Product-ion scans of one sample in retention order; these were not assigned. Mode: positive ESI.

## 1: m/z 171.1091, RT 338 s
72.046 28
89.069 28
171.107 100

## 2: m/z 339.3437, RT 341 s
59.060 5
205.195 11
297.180 11
322.322 17
339.339 61
339.347 100

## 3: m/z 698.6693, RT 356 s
338.337 27
360.313 53
360.321 94
360.329 73
360.337 53
361.314 100
361.319 100
361.327 73
361.333 94
361.338 61
361.343 33
698.664 67
698.672 67

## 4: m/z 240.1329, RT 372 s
127.082 17
127.090 33
180.972 11
180.978 28
180.983 22
240.134 100

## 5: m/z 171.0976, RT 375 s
72.047 20
89.069 30
171.094 50
171.098 100

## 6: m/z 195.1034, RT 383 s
57.033 32
59.077 32
89.063 100
116.965 65
117.091 32
123.095 32
133.083 65
163.077 65
177.161 65
195.100 65

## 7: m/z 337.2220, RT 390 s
58.887 7
58.992 15
59.060 86
59.064 94
59.068 79
59.080 14
279.096 22
337.220 100

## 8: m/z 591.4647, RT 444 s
59.060 5
477.206 5
487.155 5
493.098 5
509.118 5
525.661 5
526.086 5
527.149 5
530.093 5
591.462 67
591.472 100

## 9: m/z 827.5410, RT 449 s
549.476 11
550.473 17
550.487 33
550.500 17
773.500 11
810.501 17
810.521 27
824.961 11
827.535 83
827.552 100

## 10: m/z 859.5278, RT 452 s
599.476 11
599.483 15
599.493 23
599.500 38
599.511 49
599.535 11
859.531 100
859.539 69

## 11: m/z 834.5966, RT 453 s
492.475 18
492.481 18
510.515 9
816.566 13
816.590 40
834.586 100
834.602 86

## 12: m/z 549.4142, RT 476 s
57.078 5
540.891 10
549.409 100
549.419 55

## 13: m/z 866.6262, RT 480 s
756.569 12
808.564 64
808.572 72
808.592 36
808.601 39
866.620 100
866.633 81

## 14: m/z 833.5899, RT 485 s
184.068 2
831.010 4
833.578 71
833.594 100

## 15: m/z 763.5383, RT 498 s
178.121 9
572.556 18
574.549 18
746.570 18
763.532 100
763.540 99

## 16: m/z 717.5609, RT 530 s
184.069 9
185.069 5
232.886 5
455.331 5
555.538 5
596.395 5
602.538 5
658.440 5
674.143 5
706.534 9
717.555 90
717.570 100

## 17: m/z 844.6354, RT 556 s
786.563 67
786.579 48
786.595 36
844.634 90
844.646 100

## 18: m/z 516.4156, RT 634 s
143.013 14
143.020 14
144.020 9
161.021 5
265.109 5
327.244 5
329.204 9
329.210 9
329.217 14
330.213 14
330.223 19
347.225 9
516.415 100
516.422 43

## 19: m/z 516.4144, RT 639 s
143.012 6
161.027 6
329.213 19
330.198 12
330.216 31
330.221 37
481.417 6
514.806 6
516.410 100

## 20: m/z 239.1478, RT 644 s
84.082 11
89.061 19
133.084 26
151.094 11
169.100 7
197.094 7
211.094 4
239.147 100
239.152 73

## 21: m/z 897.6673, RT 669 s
810.564 22
810.572 67
810.584 54
810.604 36
810.612 35
810.628 32
839.593 19
839.601 44
839.621 38
839.638 25
897.661 45
897.674 100

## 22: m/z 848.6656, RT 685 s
787.581 43
787.601 100
790.609 64
790.621 67
848.666 84
848.674 59

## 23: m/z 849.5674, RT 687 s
791.609 30
808.590 18
819.599 12
849.562 56
849.570 100
849.578 76

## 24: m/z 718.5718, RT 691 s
184.076 8
577.509 25
577.522 25
577.543 16
583.862 8
597.843 8
603.515 8
718.563 93
718.579 100

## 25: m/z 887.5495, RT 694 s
786.589 22
786.601 28
786.609 17
843.552 17
887.544 100
887.556 61

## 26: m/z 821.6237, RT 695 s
181.947 2
821.612 100
821.624 79
821.632 63

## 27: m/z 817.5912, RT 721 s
759.574 7
794.622 9
817.591 100
817.599 71

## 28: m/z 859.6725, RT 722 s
801.599 44
801.627 58
859.661 72
859.677 100

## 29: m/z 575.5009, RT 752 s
59.064 14
531.909 7
558.250 7
575.500 100
575.507 78

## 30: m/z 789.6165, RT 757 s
184.070 3
789.611 100
789.619 71

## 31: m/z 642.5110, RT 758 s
59.060 3
74.096 3
518.810 3
522.886 3
538.207 3
553.690 3
555.200 3
564.182 3
580.865 3
581.032 3
582.167 3
642.504 100
642.511 96
642.518 57

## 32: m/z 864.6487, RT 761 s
59.064 2
788.607 5
861.986 5
864.647 100
864.660 77

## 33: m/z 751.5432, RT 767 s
307.302 5
334.310 5
691.033 5
707.231 5
708.498 10
719.294 5
720.398 5
720.735 5
721.198 5
751.539 100
751.546 60

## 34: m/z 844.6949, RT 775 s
786.629 47
786.645 69
786.653 79
786.669 79
786.677 31
786.684 21
844.686 53
844.698 100
844.706 31

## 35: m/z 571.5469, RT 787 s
436.770 11
571.542 67
571.549 100

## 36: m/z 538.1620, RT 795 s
281.056 5
417.029 8
505.084 5
521.124 8
521.143 10
538.158 100
538.165 76

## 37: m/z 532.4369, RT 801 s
143.016 9
329.207 20
329.212 18
329.217 23
515.388 32
515.404 98
515.414 77
515.420 100
515.430 30
532.434 62

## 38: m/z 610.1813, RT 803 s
355.056 8
593.170 4
610.172 81
610.179 66
610.186 100

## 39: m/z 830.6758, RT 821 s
772.583 11
772.607 29
772.615 22
772.630 24
830.674 100
830.682 70

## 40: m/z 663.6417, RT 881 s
645.606 51
645.617 63
645.628 85
645.639 69
645.646 85
645.657 63
663.637 100

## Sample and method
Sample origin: Homo sapiens
Preparation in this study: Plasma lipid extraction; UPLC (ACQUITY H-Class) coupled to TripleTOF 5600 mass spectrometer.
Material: plasma
Clinical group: cervical intraepithelial neoplasia grade 2/3
Study: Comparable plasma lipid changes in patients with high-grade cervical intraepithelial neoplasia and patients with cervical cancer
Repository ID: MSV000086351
